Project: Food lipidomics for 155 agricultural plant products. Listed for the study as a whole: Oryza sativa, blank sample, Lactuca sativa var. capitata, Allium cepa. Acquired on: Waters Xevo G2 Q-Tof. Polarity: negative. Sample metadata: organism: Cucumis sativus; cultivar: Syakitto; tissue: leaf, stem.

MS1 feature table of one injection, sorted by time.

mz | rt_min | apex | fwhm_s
144.8828 | 0.06 | 3.3e2 | 1
122.8984 | 0.06 | 2.5e2 | 2
324.7107 | 0.06 | 2.5e2 | 2
206.9699 | 0.06 | 3.0e2 | 3
178.9798 | 0.06 | 2.5e2 | 2
214.8812 | 0.06 | 3.0e2 | 2
320.7159 | 0.07 | 2.6e2 | 3
132.8682 | 0.08 | 2.9e2 | 2
299.8629 | 0.08 | 2.8e2 | 2
670.4585 | 0.09 | 2.5e2 | 2
303.9435 | 0.09 | 5.3e2 | 2
123.0525 | 0.09 | 2.8e2 | 2
305.9379 | 0.09 | 2.5e2 | 2
263.8912 | 0.09 | 2.3e2 | 4
221.8449 | 0.10 | 7.0e2 | 2
339.9148 | 0.10 | 4.6e2 | 2
207.8317 | 0.10 | 2.8e2 | 1
134.0351 | 0.11 | 2.4e2 | 5
205.8422 | 0.11 | 2.3e2 | 6
125.8738 | 0.11 | 2.9e2 | 4
341.0476 | 0.11 | 2.8e2 | 2
257.8187 | 0.12 | 5.7e2 | 6
320.7195 | 0.12 | 4.0e2 | 5
134.8627 | 0.12 | 2.9e2 | 2
324.7144 | 0.12 | 2.1e2 | 2
341.9172 | 0.13 | 2.4e2 | 2
187.8579 | 0.14 | 5.0e2 | 2
144.8830 | 0.14 | 3.7e2 | 1
199.8081 | 0.14 | 5.4e2 | 2
206.9730 | 0.14 | 3.0e2 | 3
221.8430 | 0.15 | 7.6e2 | 6
142.8822 | 0.15 | 2.1e2 | 2
259.8179 | 0.15 | 2.9e2 | 2
299.8575 | 0.15 | 2.3e2 | 1
170.8872 | 0.16 | 2.9e2 | 2
339.9116 | 0.16 | 2.2e2 | 2
255.8231 | 0.16 | 4.6e2 | 3
187.8616 | 0.16 | 4.2e2 | 4
223.8341 | 0.16 | 3.7e2 | 1
102.9480 | 0.16 | 2.1e2 | 3
303.9417 | 0.16 | 2.5e2 | 2
299.8677 | 0.17 | 4.5e2 | 3
141.8670 | 0.17 | 3.6e2 | 3
207.8368 | 0.17 | 2.0e2 | 4
220.8434 | 0.18 | 2.0e2 | 3
178.9769 | 0.19 | 2.4e2 | 2
210.9502 | 0.19 | 6.0e2 | 5
257.8245 | 0.19 | 5.4e2 | 2
134.0373 | 0.19 | 2.2e2 | 2
189.8569 | 0.19 | 2.0e2 | 2
199.8041 | 0.20 | 4.2e2 | 2
255.8202 | 0.20 | 4.0e2 | 2
116.0253 | 0.20 | 2.0e2 | 1
261.8926 | 0.20 | 4.7e2 | 2
180.8418 | 0.21 | 5.1e2 | 3
341.9125 | 0.21 | 2.5e2 | 1
206.9702 | 0.21 | 2.6e2 | 2
320.7165 | 0.21 | 3.5e2 | 3
324.7149 | 0.21 | 2.0e2 | 2
146.9663 | 0.22 | 7.2e2 | 2
106.0397 | 0.23 | 1.9e2 | 2
443.1588 | 0.24 | 5.5e2 | 2
755.2120 | 0.24 | 4.9e2 | 3
129.9741 | 0.24 | 4.5e2 | 3
399.1278 | 0.25 | 4.4e2 | 2
489.1636 | 0.25 | 3.5e2 | 6
128.9580 | 0.26 | 7.6e2 | 4
456.1534 | 0.26 | 7.6e2 | 4
781.4043 | 0.26 | 6.5e2 | 7
521.2010 | 0.26 | 3.2e2 | 4
175.0444 | 0.26 | 2.5e2 | 5
561.2431 | 0.27 | 3.9e2 | 6
593.2320 | 0.27 | 2.9e2 | 4
385.1148 | 0.28 | 4.2e2 | 5
431.1948 | 0.28 | 3.2e2 | 6
531.1639 | 0.28 | 2.0e2 | 4
531.2205 | 0.29 | 4.0e2 | 5
145.0118 | 0.30 | 7.1e2 | 6
111.0064 | 0.30 | 5.3e2 | 6
787.3859 | 0.32 | 2.9e2 | 4
109.0413 | 0.34 | 7.7e2 | 6
760.3648 | 0.34 | 5.4e2 | 3
226.9973 | 0.34 | 3.8e2 | 2
158.9748 | 0.35 | 5.2e2 | 5
182.8372 | 0.35 | 2.2e2 | 3
100.9325 | 0.35 | 4.5e2 | 5
760.3519 | 0.35 | 4.3e2 | 4
134.0358 | 0.35 | 2.2e2 | 3
622.3327 | 0.37 | 5.3e2 | 4
753.4200 | 0.37 | 3.8e2 | 4
595.3058 | 0.37 | 3.2e2 | 2
206.9728 | 0.37 | 3.0e2 | 2
144.8826 | 0.37 | 2.5e2 | 3
257.8208 | 0.38 | 3.7e2 | 1
622.3194 | 0.38 | 3.4e2 | 5
753.4052 | 0.38 | 2.0e2 | 8
219.8465 | 0.38 | 7.8e2 | 2
197.8109 | 0.38 | 4.4e2 | 3
141.8678 | 0.38 | 3.4e2 | 1
162.8409 | 0.39 | 3.6e2 | 2
322.7156 | 0.39 | 3.8e2 | 3
178.9791 | 0.40 | 5.8e2 | 6
159.8883 | 0.40 | 2.5e2 | 3
182.9574 | 0.40 | 2.2e2 | 3
142.8810 | 0.41 | 2.4e2 | 1
180.9013 | 0.41 | 4.0e2 | 2
214.8802 | 0.41 | 3.2e2 | 2
299.0021 | 0.41 | 2.4e2 | 2
336.8612 | 0.41 | 2.3e2 | 1
182.9228 | 0.41 | 7.6e2 | 2
146.9387 | 0.41 | 5.1e2 | 2
102.9488 | 0.41 | 4.0e2 | 2
197.8961 | 0.41 | 3.4e2 | 2
132.8675 | 0.42 | 5.7e2 | 3
189.8611 | 0.42 | 4.0e2 | 3
232.7619 | 0.42 | 2.1e2 | 2
106.0403 | 0.42 | 3.7e2 | 2
190.9333 | 0.42 | 3.1e2 | 3
206.9754 | 0.43 | 5.4e2 | 5
136.8643 | 0.43 | 2.9e2 | 3
168.8931 | 0.43 | 2.5e2 | 3
136.0555 | 0.43 | 1.9e2 | 2
122.8966 | 0.44 | 2.8e2 | 3
214.8848 | 0.44 | 2.2e2 | 4
221.8449 | 0.44 | 5.1e2 | 3
195.9075 | 0.44 | 3.0e2 | 2
256.9609 | 0.44 | 2.5e2 | 3
143.8670 | 0.44 | 2.3e2 | 1
160.8419 | 0.45 | 4.2e2 | 2
324.7215 | 0.45 | 2.4e2 | 2
255.8270 | 0.46 | 3.4e2 | 2
170.8747 | 0.46 | 2.0e2 | 1
148.0496 | 0.46 | 2.1e2 | 4
109.0396 | 0.46 | 6.3e2 | 3
318.7195 | 0.46 | 2.5e2 | 2
223.8380 | 0.46 | 2.1e2 | 2
142.8844 | 0.47 | 2.2e2 | 4
158.9761 | 0.48 | 2.1e2 | 2
210.9532 | 0.49 | 5.4e2 | 5
119.0261 | 0.49 | 3.2e2 | 2
162.8409 | 0.49 | 3.1e2 | 7
137.0100 | 0.49 | 2.4e2 | 6
100.9372 | 0.49 | 2.7e2 | 3
141.8700 | 0.49 | 2.5e2 | 2
168.8915 | 0.49 | 2.4e2 | 3
195.8114 | 0.50 | 5.9e2 | 5
297.8726 | 0.51 | 3.2e2 | 3
169.8781 | 0.51 | 2.0e2 | 1
206.9709 | 0.52 | 5.7e2 | 3
299.8663 | 0.54 | 2.7e2 | 2
257.8221 | 0.54 | 4.8e2 | 6
223.8387 | 0.54 | 2.1e2 | 1
160.8455 | 0.54 | 3.3e2 | 2
220.8514 | 0.54 | 2.7e2 | 2
100.9332 | 0.55 | 4.1e2 | 2
243.8990 | 0.55 | 3.3e2 | 2
125.8707 | 0.55 | 3.1e2 | 1
239.0693 | 0.55 | 2.3e2 | 4
176.8457 | 0.55 | 7.2e2 | 4
257.8192 | 0.55 | 6.7e2 | 4
197.8101 | 0.55 | 6.6e2 | 7
263.8914 | 0.55 | 2.6e2 | 2
255.8241 | 0.56 | 4.5e2 | 4
221.8459 | 0.56 | 7.2e2 | 3
322.7175 | 0.56 | 3.3e2 | 7
137.0108 | 0.57 | 2.8e2 | 1
341.0577 | 0.58 | 2.9e2 | 2
210.9479 | 0.59 | 3.7e2 | 3
134.8623 | 0.59 | 3.3e2 | 2
259.8184 | 0.59 | 2.4e2 | 3
243.9010 | 0.59 | 2.1e2 | 1
160.8432 | 0.60 | 3.9e2 | 8
322.7135 | 0.60 | 3.6e2 | 3
144.8834 | 0.61 | 2.2e2 | 2
100.9343 | 0.62 | 6.8e2 | 2
109.0410 | 0.62 | 4.7e2 | 2
257.8231 | 0.62 | 6.1e2 | 2
187.8623 | 0.62 | 3.7e2 | 2
137.0087 | 0.62 | 3.1e2 | 2
223.8462 | 0.62 | 2.4e2 | 2
305.9356 | 0.64 | 2.5e2 | 3
261.8939 | 0.64 | 4.6e2 | 2
255.8205 | 0.64 | 7.6e2 | 2
320.7179 | 0.64 | 4.6e2 | 3
134.0375 | 0.65 | 2.0e2 | 2
134.8657 | 0.66 | 3.0e2 | 3
158.9801 | 0.66 | 2.3e2 | 3
178.9770 | 0.67 | 3.6e2 | 2
162.8407 | 0.67 | 5.5e2 | 2
106.0368 | 0.67 | 4.8e2 | 2
168.8908 | 0.67 | 2.1e2 | 2
299.8672 | 0.67 | 2.1e2 | 3
223.8402 | 0.67 | 2.0e2 | 2
197.8092 | 0.68 | 7.1e2 | 8
109.0397 | 0.68 | 6.5e2 | 2
199.8073 | 0.68 | 4.2e2 | 2
180.8392 | 0.69 | 7.1e2 | 5
158.9744 | 0.69 | 3.9e2 | 3
142.8829 | 0.69 | 3.2e2 | 6
261.8906 | 0.69 | 2.8e2 | 3
